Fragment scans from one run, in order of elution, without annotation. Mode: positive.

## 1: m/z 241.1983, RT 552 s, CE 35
m/z 62.9894 (3); m/z 75.0258 (95); m/z 93.0363 (100); m/z 115.0569 (6); m/z 116.0522 (29); m/z 241.1977 (6)

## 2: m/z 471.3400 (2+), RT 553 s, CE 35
m/z 83.0853 (7); m/z 87.0438 (10); m/z 87.0802 (5); m/z 89.0594 (100); m/z 101.0593 (7); m/z 101.0957 (13); m/z 103.0750 (11); m/z 117.0907 (7); m/z 131.1062 (8); m/z 133.0855 (36); m/z 145.1220 (28); m/z 147.1012 (8); m/z 159.1375 (8); m/z 177.1118 (14); m/z 178.2933 (5); m/z 189.1480 (10); m/z 191.1273 (8); m/z 203.1638 (8)

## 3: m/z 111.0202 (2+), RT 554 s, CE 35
m/z 42.0337 (34); m/z 58.9325 (4); m/z 75.9351 (15); m/z 88.5030 (100); m/z 93.9457 (4); m/z 97.5082 (37); m/z 100.0109 (76); m/z 115.9638 (3); m/z 116.9617 (72); m/z 134.9723 (40); m/z 157.9883 (17)

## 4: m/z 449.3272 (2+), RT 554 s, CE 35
m/z 83.0853 (8); m/z 87.0438 (11); m/z 89.0594 (100); m/z 101.0594 (8); m/z 101.0958 (16); m/z 103.0750 (9); m/z 131.1063 (8); m/z 133.0855 (29); m/z 145.1220 (30); m/z 147.1012 (9); m/z 149.6062 (10); m/z 149.6164 (12); m/z 149.6264 (8); m/z 177.1116 (10); m/z 189.1482 (11); m/z 191.1272 (8); m/z 203.1635 (8); m/z 409.1745 (11)

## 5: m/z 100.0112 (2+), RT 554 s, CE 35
m/z 42.0337 (32); m/z 43.0176 (85); m/z 44.0129 (33); m/z 50.0225 (15); m/z 55.0176 (27); m/z 55.0540 (100); m/z 56.0492 (36); m/z 57.0697 (17); m/z 58.0285 (33); m/z 58.0648 (29); m/z 68.9946 (15); m/z 72.0441 (31); m/z 72.0806 (31); m/z 75.0259 (19); m/z 77.0414 (29); m/z 82.0648 (20); m/z 83.0124 (16); m/z 178.2905 (42)

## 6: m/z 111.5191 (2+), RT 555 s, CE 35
m/z 42.0337 (29); m/z 58.9324 (3); m/z 75.9351 (14); m/z 88.5028 (100); m/z 89.0045 (4); m/z 97.5081 (23); m/z 100.0108 (38); m/z 111.5187 (7); m/z 116.9615 (64); m/z 134.9720 (16); m/z 157.9880 (5)

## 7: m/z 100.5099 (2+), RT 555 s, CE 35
m/z 42.0337 (9); m/z 43.0177 (58); m/z 44.0129 (4); m/z 55.0540 (10); m/z 56.0492 (3); m/z 58.0285 (4); m/z 59.0601 (22); m/z 60.0441 (100); m/z 72.0805 (3); m/z 178.2864 (7)

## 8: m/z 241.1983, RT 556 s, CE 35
m/z 75.0258 (100); m/z 93.0363 (71); m/z 115.0570 (5); m/z 116.0522 (7); m/z 241.1976 (3)

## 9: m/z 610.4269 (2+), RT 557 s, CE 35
m/z 87.0437 (16); m/z 89.0593 (100); m/z 101.0958 (13); m/z 103.0750 (11); m/z 131.1064 (13); m/z 133.0854 (59); m/z 145.1219 (45); m/z 147.1012 (13); m/z 159.1374 (17); m/z 177.1118 (29); m/z 178.2887 (51); m/z 189.1480 (20); m/z 191.1273 (17); m/z 203.1633 (13); m/z 249.6846 (11); m/z 355.0688 (17); m/z 413.1971 (29); m/z 610.4246 (35)

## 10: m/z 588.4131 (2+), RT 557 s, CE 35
m/z 87.0437 (13); m/z 89.0594 (100); m/z 101.0593 (9); m/z 101.0957 (13); m/z 103.0749 (11); m/z 131.1062 (10); m/z 133.0854 (65); m/z 145.1218 (41); m/z 147.1012 (14); m/z 149.6018 (13); m/z 149.6118 (20); m/z 149.6222 (17); m/z 149.6318 (10); m/z 177.1116 (28); m/z 189.1480 (16); m/z 191.1272 (13); m/z 249.6852 (10); m/z 588.4128 (16)

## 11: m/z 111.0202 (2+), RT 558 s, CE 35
m/z 42.0337 (36); m/z 58.9324 (5); m/z 75.9352 (16); m/z 79.4975 (4); m/z 88.5030 (100); m/z 93.9457 (5); m/z 97.5083 (40); m/z 100.0110 (80); m/z 115.9639 (4); m/z 116.9617 (80); m/z 134.9723 (45); m/z 157.9884 (19)

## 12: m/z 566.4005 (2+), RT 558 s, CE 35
m/z 87.0437 (12); m/z 89.0594 (100); m/z 101.0593 (9); m/z 101.0957 (15); m/z 103.0749 (8); m/z 117.0906 (8); m/z 131.1063 (8); m/z 133.0855 (34); m/z 145.1219 (34); m/z 147.1012 (8); m/z 149.6004 (7); m/z 149.6105 (11); m/z 149.6205 (9); m/z 177.1118 (15); m/z 189.1481 (15); m/z 191.1274 (7); m/z 203.1636 (7); m/z 566.3997 (8)

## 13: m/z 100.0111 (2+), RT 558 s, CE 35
m/z 42.0337 (25); m/z 43.0177 (95); m/z 44.0130 (27); m/z 44.0210 (13); m/z 44.0494 (23); m/z 50.7258 (15); m/z 55.0177 (25); m/z 55.0540 (100); m/z 56.0493 (17); m/z 58.0285 (37); m/z 58.0649 (18); m/z 72.0441 (37); m/z 72.0803 (44); m/z 77.0415 (30); m/z 82.0284 (19); m/z 82.0648 (21); m/z 83.0853 (17); m/z 178.2873 (53)

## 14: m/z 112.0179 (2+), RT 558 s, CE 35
m/z 42.0337 (27); m/z 58.9324 (3); m/z 75.9351 (14); m/z 88.5029 (100); m/z 89.0045 (4); m/z 93.9456 (3); m/z 97.5081 (22); m/z 100.0109 (40); m/z 116.9616 (70); m/z 134.9721 (17); m/z 157.9881 (5)

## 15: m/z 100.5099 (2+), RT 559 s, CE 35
m/z 42.0337 (10); m/z 43.0177 (57); m/z 44.0129 (3); m/z 55.0176 (3); m/z 55.0540 (12); m/z 58.0285 (3); m/z 58.0649 (4); m/z 59.0601 (24); m/z 60.0441 (100); m/z 72.0805 (4); m/z 178.2846 (8)

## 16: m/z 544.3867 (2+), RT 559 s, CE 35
m/z 87.0438 (12); m/z 89.0594 (100); m/z 101.0593 (6); m/z 101.0957 (13); m/z 103.0750 (10); m/z 104.1066 (16); m/z 117.0906 (6); m/z 131.1063 (8); m/z 133.0855 (34); m/z 145.1219 (30); m/z 147.1012 (10); m/z 177.1118 (12); m/z 184.0729 (16); m/z 189.1481 (12); m/z 191.1274 (10); m/z 203.1635 (6); m/z 271.6981 (6); m/z 485.2629 (12)

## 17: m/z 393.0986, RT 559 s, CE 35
m/z 55.0540 (4); m/z 83.0851 (3); m/z 135.0435 (100); m/z 338.0553 (5); m/z 370.0813 (15)

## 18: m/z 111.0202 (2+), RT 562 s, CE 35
m/z 42.0337 (33); m/z 58.9324 (4); m/z 75.9351 (14); m/z 88.5028 (100); m/z 93.9456 (4); m/z 97.5081 (38); m/z 100.0108 (80); m/z 115.9637 (3); m/z 116.9615 (77); m/z 134.9720 (40); m/z 157.9880 (16)

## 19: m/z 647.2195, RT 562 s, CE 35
m/z 112.1430 (47); m/z 135.0437 (66); m/z 149.8730 (42); m/z 184.0737 (69); m/z 193.8619 (47); m/z 267.0313 (58); m/z 316.8596 (53); m/z 342.9151 (50); m/z 370.9565 (48); m/z 371.0829 (71); m/z 372.0852 (100)

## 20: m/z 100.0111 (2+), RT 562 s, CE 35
m/z 41.0384 (15); m/z 42.0338 (29); m/z 43.0177 (100); m/z 44.0129 (38); m/z 44.0211 (22); m/z 44.0494 (28); m/z 55.0176 (36); m/z 55.0540 (94); m/z 56.0493 (16); m/z 58.0285 (43); m/z 58.0648 (39); m/z 61.0102 (16); m/z 69.0332 (27); m/z 70.0649 (17); m/z 72.0441 (41); m/z 72.0805 (44); m/z 77.0416 (16); m/z 82.0285 (15)

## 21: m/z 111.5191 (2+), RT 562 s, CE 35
m/z 42.0337 (28); m/z 58.9324 (3); m/z 75.9351 (14); m/z 88.5029 (100); m/z 97.5081 (21); m/z 100.0108 (39); m/z 111.5188 (7); m/z 116.9616 (68); m/z 134.9721 (16); m/z 157.9880 (5)

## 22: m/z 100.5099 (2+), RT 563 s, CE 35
m/z 42.0337 (11); m/z 43.0177 (60); m/z 44.0129 (4); m/z 55.0540 (11); m/z 58.0285 (4); m/z 59.0601 (24); m/z 60.0441 (100); m/z 178.2888 (14)

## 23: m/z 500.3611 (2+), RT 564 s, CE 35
m/z 83.0852 (6); m/z 87.0438 (11); m/z 87.0801 (6); m/z 89.0594 (100); m/z 101.0594 (9); m/z 101.0957 (17); m/z 103.0750 (14); m/z 117.0907 (5); m/z 131.1062 (8); m/z 133.0855 (38); m/z 145.1219 (26); m/z 147.1012 (8); m/z 159.1375 (14); m/z 177.1118 (12); m/z 189.1482 (8); m/z 191.1274 (9); m/z 203.1637 (13); m/z 491.8482 (4)

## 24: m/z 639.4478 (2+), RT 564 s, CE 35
m/z 87.0437 (12); m/z 89.0593 (100); m/z 101.0593 (9); m/z 101.0956 (16); m/z 103.0750 (10); m/z 117.0905 (9); m/z 129.0905 (8); m/z 131.1061 (15); m/z 133.0854 (59); m/z 145.1217 (47); m/z 147.1010 (13); m/z 177.1115 (20); m/z 178.2923 (19); m/z 189.1480 (24); m/z 191.1270 (11); m/z 203.1634 (11); m/z 249.6848 (12); m/z 639.4465 (28)

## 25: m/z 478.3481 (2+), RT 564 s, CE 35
m/z 83.0852 (6); m/z 87.0438 (11); m/z 87.0801 (6); m/z 89.0594 (100); m/z 101.0594 (9); m/z 101.0957 (17); m/z 103.0750 (11); m/z 117.0907 (6); m/z 131.1063 (10); m/z 133.0856 (29); m/z 145.1220 (33); m/z 147.1012 (11); m/z 159.1376 (9); m/z 177.1117 (10); m/z 178.2925 (7); m/z 189.1482 (10); m/z 191.1274 (10); m/z 203.1636 (11)

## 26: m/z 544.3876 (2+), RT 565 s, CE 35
m/z 87.0438 (18); m/z 89.0595 (100); m/z 101.0594 (14); m/z 101.0958 (11); m/z 103.0751 (23); m/z 104.1067 (30); m/z 133.0857 (55); m/z 145.1221 (13); m/z 147.1014 (14); m/z 149.5990 (9); m/z 149.6091 (18); m/z 149.6193 (16); m/z 149.6292 (9); m/z 159.1378 (31); m/z 177.1119 (18); m/z 184.0732 (92); m/z 191.1277 (12); m/z 485.2649 (21)

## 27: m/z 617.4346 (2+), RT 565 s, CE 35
m/z 87.0437 (12); m/z 89.0593 (100); m/z 101.0957 (19); m/z 103.0749 (13); m/z 131.1062 (12); m/z 133.0854 (47); m/z 145.1218 (57); m/z 147.1010 (14); m/z 159.1374 (12); m/z 177.1116 (22); m/z 178.2843 (12); m/z 189.1480 (23); m/z 191.1273 (14); m/z 194.1168 (9); m/z 203.1635 (17); m/z 249.6847 (10); m/z 315.1693 (11); m/z 600.4373 (13)

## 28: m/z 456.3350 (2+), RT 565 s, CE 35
m/z 83.0852 (7); m/z 87.0438 (8); m/z 87.0802 (5); m/z 89.0594 (100); m/z 101.0594 (7); m/z 101.0957 (17); m/z 103.0750 (13); m/z 117.0908 (5); m/z 131.1063 (9); m/z 133.0855 (25); m/z 145.1220 (38); m/z 147.1012 (12); m/z 149.6127 (7); m/z 159.1376 (8); m/z 177.1118 (6); m/z 189.1482 (12); m/z 191.1274 (11); m/z 203.1637 (9)

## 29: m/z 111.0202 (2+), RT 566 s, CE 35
m/z 42.0337 (40); m/z 58.9325 (4); m/z 75.9352 (16); m/z 88.5030 (100); m/z 91.0055 (4); m/z 93.9457 (5); m/z 97.0093 (4); m/z 97.5083 (42); m/z 100.0110 (93); m/z 115.9639 (5); m/z 116.9617 (90); m/z 134.9723 (47); m/z 157.9884 (22)

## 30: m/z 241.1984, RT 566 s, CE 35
m/z 59.0309 (3); m/z 75.0258 (100); m/z 93.0363 (71); m/z 115.0570 (5); m/z 116.0522 (8); m/z 241.1976 (4)

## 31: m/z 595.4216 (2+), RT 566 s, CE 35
m/z 87.0437 (11); m/z 89.0594 (100); m/z 101.0593 (9); m/z 101.0957 (17); m/z 103.0750 (12); m/z 131.1062 (11); m/z 133.0854 (48); m/z 145.1219 (51); m/z 147.1011 (9); m/z 149.6019 (9); m/z 149.6121 (14); m/z 149.6222 (10); m/z 177.1117 (18); m/z 189.1481 (23); m/z 191.1272 (16); m/z 203.1636 (9); m/z 271.6980 (10); m/z 595.4203 (16)

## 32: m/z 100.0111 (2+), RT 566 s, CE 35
m/z 42.0337 (23); m/z 43.0177 (73); m/z 44.0129 (41); m/z 44.0493 (25); m/z 55.0176 (27); m/z 55.0540 (100); m/z 56.0492 (22); m/z 58.0285 (48); m/z 58.0650 (20); m/z 59.0309 (16); m/z 68.9945 (13); m/z 69.0332 (18); m/z 72.0441 (31); m/z 72.0805 (43); m/z 75.0258 (14); m/z 77.0415 (24); m/z 83.0125 (14); m/z 178.2874 (18)

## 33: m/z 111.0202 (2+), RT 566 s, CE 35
m/z 42.0337 (29); m/z 58.9324 (4); m/z 75.9351 (13); m/z 88.5029 (100); m/z 89.0045 (4); m/z 93.9456 (3); m/z 97.5081 (21); m/z 100.0108 (42); m/z 116.9615 (71); m/z 134.9720 (17); m/z 157.9880 (6)

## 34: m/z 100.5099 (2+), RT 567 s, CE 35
m/z 42.0337 (12); m/z 43.0177 (62); m/z 44.0129 (4); m/z 55.0540 (11); m/z 58.0285 (4); m/z 59.0602 (26); m/z 60.0442 (100); m/z 72.0805 (3)

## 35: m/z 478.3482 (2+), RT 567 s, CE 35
m/z 83.0851 (7); m/z 86.0961 (10); m/z 87.0437 (16); m/z 87.0800 (7); m/z 89.0593 (100); m/z 101.0593 (10); m/z 101.0957 (13); m/z 103.0749 (28); m/z 131.1062 (8); m/z 133.0854 (47); m/z 145.1219 (19); m/z 147.1011 (14); m/z 159.1374 (34); m/z 177.1117 (16); m/z 178.2912 (11); m/z 191.1272 (11); m/z 203.1637 (11); m/z 337.2735 (6)

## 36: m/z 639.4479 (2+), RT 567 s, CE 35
m/z 87.0437 (18); m/z 89.0594 (100); m/z 101.0593 (11); m/z 101.0957 (13); m/z 103.0750 (22); m/z 131.1061 (10); m/z 133.0854 (72); m/z 145.1218 (28); m/z 147.1012 (13); m/z 159.1375 (28); m/z 177.1116 (17); m/z 178.2889 (46); m/z 191.1273 (13); m/z 203.1636 (19); m/z 235.1537 (7); m/z 630.9335 (8); m/z 631.4337 (7); m/z 639.4464 (34)

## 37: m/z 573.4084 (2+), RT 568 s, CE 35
m/z 87.0437 (10); m/z 87.0801 (5); m/z 89.0594 (100); m/z 101.0593 (7); m/z 101.0957 (13); m/z 103.0750 (11); m/z 117.0907 (8); m/z 131.1062 (10); m/z 133.0855 (33); m/z 145.1219 (39); m/z 147.1011 (9); m/z 159.1375 (7); m/z 177.1118 (12); m/z 178.2893 (7); m/z 189.1481 (14); m/z 191.1273 (10); m/z 203.1638 (8); m/z 271.6983 (5)

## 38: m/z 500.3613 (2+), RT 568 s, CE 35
m/z 83.0852 (6); m/z 87.0438 (16); m/z 87.0801 (8); m/z 89.0594 (100); m/z 101.0594 (15); m/z 101.0957 (12); m/z 103.0750 (30); m/z 115.1114 (11); m/z 131.1062 (6); m/z 133.0855 (60); m/z 145.1219 (14); m/z 147.1012 (16); m/z 159.1375 (35); m/z 177.1117 (19); m/z 191.1274 (12); m/z 203.1637 (13); m/z 359.2570 (9); m/z 664.4471 (6)

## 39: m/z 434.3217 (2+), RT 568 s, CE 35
m/z 83.0851 (9); m/z 87.0436 (11); m/z 89.0593 (100); m/z 101.0593 (11); m/z 101.0956 (18); m/z 103.0749 (18); m/z 131.1061 (9); m/z 133.0854 (30); m/z 135.0435 (16); m/z 145.1217 (35); m/z 147.1010 (12); m/z 159.1373 (13); m/z 189.1479 (10); m/z 191.1272 (10); m/z 203.1635 (14); m/z 352.0712 (41); m/z 353.0696 (9); m/z 370.0812 (29)

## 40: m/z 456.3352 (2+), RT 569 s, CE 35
m/z 83.0852 (7); m/z 87.0438 (12); m/z 87.0801 (9); m/z 89.0594 (100); m/z 101.0594 (10); m/z 101.0958 (17); m/z 103.0750 (28); m/z 117.0906 (6); m/z 131.1062 (9); m/z 133.0855 (49); m/z 145.1219 (21); m/z 147.1012 (17); m/z 159.1375 (33); m/z 177.1118 (13); m/z 178.2870 (9); m/z 191.1275 (15); m/z 203.1638 (14); m/z 205.1429 (6)

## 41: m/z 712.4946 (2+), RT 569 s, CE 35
m/z 101.0592 (12); m/z 101.0957 (21); m/z 103.0749 (14); m/z 117.0906 (17); m/z 131.1062 (18); m/z 133.0854 (85); m/z 145.1219 (86); m/z 147.1012 (19); m/z 149.6046 (13); m/z 149.6147 (17); m/z 177.1117 (33); m/z 189.1480 (37); m/z 191.1274 (20); m/z 203.1636 (13); m/z 242.6771 (12); m/z 271.6982 (17); m/z 293.7117 (12); m/z 712.4940 (100)

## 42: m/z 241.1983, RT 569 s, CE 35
m/z 59.0309 (3); m/z 75.0258 (100); m/z 93.0363 (70); m/z 115.0570 (6); m/z 116.0523 (7); m/z 241.1978 (4)

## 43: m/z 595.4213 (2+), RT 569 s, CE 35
m/z 87.0437 (15); m/z 89.0593 (100); m/z 101.0593 (12); m/z 101.0957 (22); m/z 103.0749 (20); m/z 131.1061 (13); m/z 133.0854 (64); m/z 145.1217 (30); m/z 147.1010 (19); m/z 159.1375 (36); m/z 177.1115 (23); m/z 178.2849 (26); m/z 189.1481 (12); m/z 191.1270 (16); m/z 203.1637 (21); m/z 249.6844 (10); m/z 278.7057 (12); m/z 595.4208 (24)

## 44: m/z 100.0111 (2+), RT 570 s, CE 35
m/z 42.0337 (19); m/z 43.0176 (100); m/z 44.0130 (22); m/z 44.0211 (14); m/z 44.0493 (20); m/z 55.0176 (23); m/z 55.0540 (81); m/z 56.0492 (20); m/z 58.0285 (33); m/z 58.0650 (17); m/z 70.0649 (13); m/z 72.0440 (22); m/z 72.0805 (28); m/z 77.0413 (29); m/z 81.0698 (12); m/z 82.0647 (17); m/z 83.0854 (11); m/z 178.2896 (13)

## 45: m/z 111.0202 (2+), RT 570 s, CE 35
m/z 42.0337 (30); m/z 58.9324 (4); m/z 75.9351 (15); m/z 88.5029 (100); m/z 93.9456 (3); m/z 97.5081 (25); m/z 100.0108 (42); m/z 116.9616 (72); m/z 134.9721 (17); m/z 157.9880 (6)

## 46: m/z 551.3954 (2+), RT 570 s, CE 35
m/z 87.0438 (12); m/z 89.0594 (100); m/z 101.0594 (8); m/z 101.0958 (16); m/z 103.0750 (11); m/z 131.1063 (10); m/z 133.0856 (33); m/z 145.1220 (35); m/z 147.1012 (10); m/z 159.1376 (8); m/z 177.1118 (10); m/z 189.1482 (15); m/z 191.1275 (12); m/z 203.1638 (9); m/z 249.6849 (7); m/z 256.6928 (6); m/z 271.6983 (6); m/z 551.3941 (7)

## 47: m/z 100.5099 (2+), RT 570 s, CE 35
m/z 42.0337 (10); m/z 43.0177 (51); m/z 55.0540 (8); m/z 59.0601 (21); m/z 60.0441 (100)

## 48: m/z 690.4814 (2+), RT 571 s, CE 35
m/z 101.0591 (14); m/z 101.0955 (19); m/z 103.0748 (18); m/z 117.0904 (13); m/z 131.1060 (18); m/z 133.0853 (79); m/z 145.1217 (55); m/z 147.1010 (21); m/z 149.6098 (13); m/z 177.1115 (28); m/z 189.1479 (28); m/z 191.1269 (22); m/z 203.1633 (15); m/z 453.2286 (13); m/z 455.2444 (100); m/z 456.2435 (55); m/z 649.2873 (20); m/z 690.4799 (62)

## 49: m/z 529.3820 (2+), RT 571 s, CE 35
m/z 83.0852 (6); m/z 87.0437 (11); m/z 89.0594 (100); m/z 101.0593 (9); m/z 101.0957 (17); m/z 103.0750 (13); m/z 117.0906 (6); m/z 131.1062 (11); m/z 133.0855 (31); m/z 145.1219 (44); m/z 147.1012 (13); m/z 159.1375 (10); m/z 177.1118 (10); m/z 178.2856 (6); m/z 189.1482 (18); m/z 191.1273 (12); m/z 203.1637 (11); m/z 520.8682 (6)

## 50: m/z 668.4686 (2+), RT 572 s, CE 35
m/z 89.0593 (100); m/z 101.0593 (8); m/z 101.0957 (16); m/z 103.0750 (11); m/z 117.0906 (12); m/z 131.1061 (12); m/z 133.0854 (51); m/z 145.1218 (52); m/z 147.1011 (16); m/z 177.1116 (22); m/z 178.2916 (14); m/z 189.1480 (23); m/z 191.1273 (15); m/z 203.1636 (9); m/z 249.6847 (10); m/z 271.6974 (9); m/z 633.2673 (15); m/z 668.4662 (31)

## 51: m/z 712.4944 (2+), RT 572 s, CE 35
m/z 101.0593 (12); m/z 101.0957 (15); m/z 103.0749 (19); m/z 117.0905 (10); m/z 131.1063 (18); m/z 133.0854 (75); m/z 145.1219 (37); m/z 147.1011 (17); m/z 149.5989 (9); m/z 149.6088 (15); m/z 149.6192 (15); m/z 149.6293 (9); m/z 159.1375 (31); m/z 177.1117 (34); m/z 189.1482 (14); m/z 191.1274 (16); m/z 203.1637 (23); m/z 712.4942 (100)

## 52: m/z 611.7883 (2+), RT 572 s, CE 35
m/z 279.1122 (5); m/z 285.1231 (3); m/z 311.1386 (100); m/z 312.1420 (20); m/z 313.1542 (9); m/z 537.2482 (3); m/z 613.2917 (3)

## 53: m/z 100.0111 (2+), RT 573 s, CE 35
m/z 42.0337 (26); m/z 43.0177 (74); m/z 44.0129 (31); m/z 44.0494 (19); m/z 55.0177 (17); m/z 55.0540 (100); m/z 56.0493 (22); m/z 58.0285 (30); m/z 58.0650 (22); m/z 68.9944 (18); m/z 70.0649 (17); m/z 72.0441 (30); m/z 72.0805 (42); m/z 75.0259 (17); m/z 77.0415 (32); m/z 82.0648 (17); m/z 83.0125 (17); m/z 83.0851 (19)

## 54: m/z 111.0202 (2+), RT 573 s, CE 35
m/z 42.0337 (28); m/z 58.9324 (3); m/z 75.9351 (13); m/z 88.5029 (100); m/z 97.5081 (20); m/z 100.0108 (38); m/z 116.9616 (70); m/z 134.9721 (15); m/z 157.9880 (5)

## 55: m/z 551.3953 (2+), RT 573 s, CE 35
m/z 87.0438 (12); m/z 87.0802 (9); m/z 89.0595 (100); m/z 101.0595 (11); m/z 101.0959 (16); m/z 103.0751 (22); m/z 115.1115 (6); m/z 131.1065 (11); m/z 133.0857 (49); m/z 145.1222 (21); m/z 147.1015 (14); m/z 159.1378 (38); m/z 177.1121 (15); m/z 189.1487 (7); m/z 191.1278 (13); m/z 203.1642 (16); m/z 542.8837 (8); m/z 551.3962 (8)

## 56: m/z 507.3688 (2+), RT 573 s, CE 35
m/z 83.0852 (6); m/z 87.0437 (10); m/z 89.0594 (100); m/z 101.0594 (9); m/z 101.0957 (18); m/z 103.0750 (14); m/z 117.0906 (7); m/z 131.1062 (11); m/z 133.0855 (26); m/z 145.1219 (43); m/z 147.1012 (15); m/z 159.1375 (10); m/z 177.1117 (8); m/z 189.1481 (15); m/z 191.1274 (12); m/z 203.1637 (13); m/z 205.1429 (7); m/z 507.3643 (8)

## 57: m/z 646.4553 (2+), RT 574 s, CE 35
m/z 89.0593 (100); m/z 101.0593 (10); m/z 101.0956 (17); m/z 103.0749 (12); m/z 129.0905 (7); m/z 131.1061 (12); m/z 133.0853 (48); m/z 145.1218 (50); m/z 147.1010 (16); m/z 159.1374 (9); m/z 177.1116 (20); m/z 178.2890 (22); m/z 189.1480 (19); m/z 191.1272 (14); m/z 203.1635 (15); m/z 235.1532 (8); m/z 271.6975 (7); m/z 646.4530 (36)

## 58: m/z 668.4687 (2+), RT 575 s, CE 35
m/z 89.0593 (100); m/z 101.0592 (11); m/z 101.0956 (18); m/z 103.0749 (21); m/z 131.1061 (14); m/z 133.0854 (78); m/z 145.1217 (33); m/z 147.1011 (20); m/z 159.1374 (33); m/z 177.1116 (28); m/z 178.2883 (27); m/z 189.1480 (13); m/z 191.1273 (11); m/z 203.1633 (20); m/z 278.7053 (10); m/z 281.1008 (11); m/z 660.4537 (9); m/z 668.4659 (57)

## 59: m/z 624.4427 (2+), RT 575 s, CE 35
m/z 87.0437 (13); m/z 89.0593 (100); m/z 101.0593 (9); m/z 101.0957 (24); m/z 103.0749 (13); m/z 117.0906 (8); m/z 131.1061 (16); m/z 133.0854 (52); m/z 145.1218 (56); m/z 147.1010 (15); m/z 177.1116 (19); m/z 178.2906 (24); m/z 189.1480 (30); m/z 191.1272 (18); m/z 203.1636 (12); m/z 205.1427 (8); m/z 249.6851 (9); m/z 624.4395 (23)

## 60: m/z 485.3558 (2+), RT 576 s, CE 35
m/z 83.0852 (6); m/z 87.0437 (11); m/z 87.0801 (7); m/z 89.0594 (100); m/z 101.0593 (8); m/z 101.0957 (17); m/z 103.0749 (20); m/z 117.0906 (5); m/z 131.1062 (11); m/z 133.0854 (24); m/z 145.1219 (41); m/z 147.1011 (14); m/z 159.1375 (12); m/z 177.1117 (7); m/z 189.1480 (14); m/z 191.1273 (11); m/z 203.1636 (11); m/z 205.1429 (6)

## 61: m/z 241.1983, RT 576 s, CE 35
m/z 75.0257 (100); m/z 93.0363 (70); m/z 115.0569 (7); m/z 116.0522 (8); m/z 241.1976 (5)

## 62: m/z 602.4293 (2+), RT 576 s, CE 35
m/z 87.0437 (13); m/z 89.0593 (100); m/z 101.0593 (10); m/z 101.0957 (18); m/z 103.0749 (13); m/z 117.0906 (8); m/z 131.1062 (14); m/z 133.0854 (45); m/z 145.1218 (53); m/z 147.1010 (15); m/z 159.1375 (7); m/z 177.1117 (16); m/z 189.1480 (23); m/z 191.1272 (21); m/z 203.1635 (11); m/z 271.6979 (9); m/z 278.7057 (9); m/z 602.4239 (14)

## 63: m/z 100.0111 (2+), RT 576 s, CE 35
m/z 41.0384 (17); m/z 42.0337 (18); m/z 43.0177 (70); m/z 44.0129 (31); m/z 44.0494 (19); m/z 55.0177 (23); m/z 55.0540 (100); m/z 56.0493 (16); m/z 58.0285 (28); m/z 58.0649 (24); m/z 61.0103 (15); m/z 72.0442 (18); m/z 72.0805 (43); m/z 75.0257 (16); m/z 77.0414 (30); m/z 82.0648 (15); m/z 83.0851 (28); m/z 178.2905 (20)

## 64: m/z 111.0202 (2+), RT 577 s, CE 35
m/z 42.0337 (31); m/z 58.9324 (4); m/z 75.9351 (15); m/z 88.5029 (100); m/z 97.5081 (26); m/z 100.0108 (44); m/z 116.9615 (75); m/z 134.9720 (19); m/z 157.9879 (6)

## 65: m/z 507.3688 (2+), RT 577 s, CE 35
m/z 83.0852 (6); m/z 87.0437 (13); m/z 87.0802 (9); m/z 89.0594 (100); m/z 101.0594 (11); m/z 101.0957 (14); m/z 103.0750 (30); m/z 115.1113 (8); m/z 131.1062 (9); m/z 133.0855 (48); m/z 145.1219 (23); m/z 147.1011 (19); m/z 159.1375 (36); m/z 177.1117 (14); m/z 178.2915 (11); m/z 191.1273 (13); m/z 203.1636 (18); m/z 507.3657 (7)

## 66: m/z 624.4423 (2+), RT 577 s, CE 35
m/z 87.0437 (17); m/z 89.0593 (100); m/z 101.0593 (10); m/z 101.0957 (12); m/z 103.0749 (17); m/z 131.1059 (11); m/z 133.0854 (52); m/z 145.1217 (37); m/z 146.1256 (11); m/z 147.1014 (12); m/z 159.1376 (14); m/z 177.1117 (20); m/z 178.2857 (47); m/z 178.2953 (8); m/z 191.1274 (13); m/z 203.1640 (14); m/z 249.6843 (8); m/z 653.9245 (9)

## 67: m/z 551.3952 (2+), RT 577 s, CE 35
m/z 87.0438 (18); m/z 89.0594 (100); m/z 101.0593 (14); m/z 101.0957 (10); m/z 103.0750 (27); m/z 115.1113 (14); m/z 117.0905 (7); m/z 133.0854 (60); m/z 145.1219 (13); m/z 147.1011 (19); m/z 149.6057 (13); m/z 149.6157 (16); m/z 149.6260 (9); m/z 159.1375 (38); m/z 177.1118 (18); m/z 191.1274 (10); m/z 203.1636 (10); m/z 551.3932 (16)

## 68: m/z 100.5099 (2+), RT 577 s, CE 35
m/z 42.0337 (11); m/z 43.0177 (60); m/z 44.0129 (3); m/z 55.0540 (11); m/z 58.0650 (3); m/z 59.0601 (33); m/z 60.0441 (100); m/z 72.0805 (4); m/z 178.2839 (9); m/z 178.2939 (5)

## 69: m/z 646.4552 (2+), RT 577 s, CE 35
m/z 89.0594 (100); m/z 101.0593 (12); m/z 101.0957 (11); m/z 103.0749 (19); m/z 117.0907 (9); m/z 131.1062 (16); m/z 133.0854 (70); m/z 145.1218 (28); m/z 147.1011 (19); m/z 159.1374 (40); m/z 161.1166 (8); m/z 177.1118 (27); m/z 178.2929 (8); m/z 191.1272 (23); m/z 203.1637 (20); m/z 249.6842 (8); m/z 271.6979 (8); m/z 646.4540 (53)

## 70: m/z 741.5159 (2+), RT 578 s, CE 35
m/z 101.0593 (13); m/z 101.0957 (22); m/z 103.0749 (14); m/z 117.0906 (11); m/z 129.0905 (8); m/z 131.1063 (16); m/z 133.0855 (80); m/z 145.1219 (56); m/z 147.1012 (23); m/z 159.1375 (17); m/z 177.1118 (30); m/z 178.2913 (10); m/z 189.1481 (24); m/z 191.1275 (18); m/z 203.1637 (19); m/z 249.6850 (9); m/z 271.6984 (10); m/z 741.5167 (100)

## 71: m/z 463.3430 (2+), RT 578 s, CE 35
m/z 83.0852 (8); m/z 87.0437 (9); m/z 87.0801 (9); m/z 89.0593 (100); m/z 101.0593 (9); m/z 101.0957 (22); m/z 103.0749 (18); m/z 131.1062 (12); m/z 133.0854 (22); m/z 145.1219 (38); m/z 147.1011 (17); m/z 159.1374 (13); m/z 177.1117 (5); m/z 178.2863 (6); m/z 189.1480 (13); m/z 191.1273 (11); m/z 203.1636 (17); m/z 205.1428 (8)

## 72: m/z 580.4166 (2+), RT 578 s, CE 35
m/z 87.0436 (13); m/z 89.0593 (100); m/z 101.0593 (9); m/z 101.0956 (18); m/z 103.0749 (11); m/z 117.0905 (8); m/z 131.1061 (16); m/z 133.0854 (37); m/z 145.1218 (55); m/z 147.1010 (17); m/z 149.6111 (12); m/z 149.6213 (10); m/z 177.1116 (17); m/z 189.1480 (25); m/z 191.1272 (18); m/z 203.1634 (12); m/z 205.1427 (9); m/z 249.6849 (11)

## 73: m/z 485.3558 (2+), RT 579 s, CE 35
m/z 87.0438 (14); m/z 87.0802 (9); m/z 89.0594 (100); m/z 101.0595 (14); m/z 101.0958 (16); m/z 103.0751 (35); m/z 115.1114 (8); m/z 117.0907 (7); m/z 131.1064 (11); m/z 133.0857 (43); m/z 145.1222 (19); m/z 147.1013 (18); m/z 159.1378 (42); m/z 177.1121 (13); m/z 191.1278 (15); m/z 203.1640 (15); m/z 205.1433 (7); m/z 468.3617 (10)

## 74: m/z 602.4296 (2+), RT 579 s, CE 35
m/z 87.0437 (14); m/z 89.0593 (100); m/z 101.0593 (12); m/z 101.0956 (14); m/z 103.0749 (22); m/z 131.1062 (17); m/z 133.0854 (69); m/z 145.1218 (39); m/z 147.1011 (22); m/z 159.1374 (41); m/z 177.1116 (22); m/z 178.2856 (19); m/z 189.1481 (13); m/z 191.1272 (20); m/z 203.1634 (25); m/z 256.6922 (11); m/z 593.9155 (9); m/z 602.4267 (25)

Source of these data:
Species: Homo sapiens
MS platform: Thermo Orbitrap Fusion Lumos Tribrid
Sample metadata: method: reversed-phase positive; clinical group: leukemia, long-term responder to CD19 CAR T therapy; material: bone marrow serum; time: day 28 after CAR T infusion; treatment: CD19 CAR T cell therapy; sample source: Bone marrow serum
Dataset: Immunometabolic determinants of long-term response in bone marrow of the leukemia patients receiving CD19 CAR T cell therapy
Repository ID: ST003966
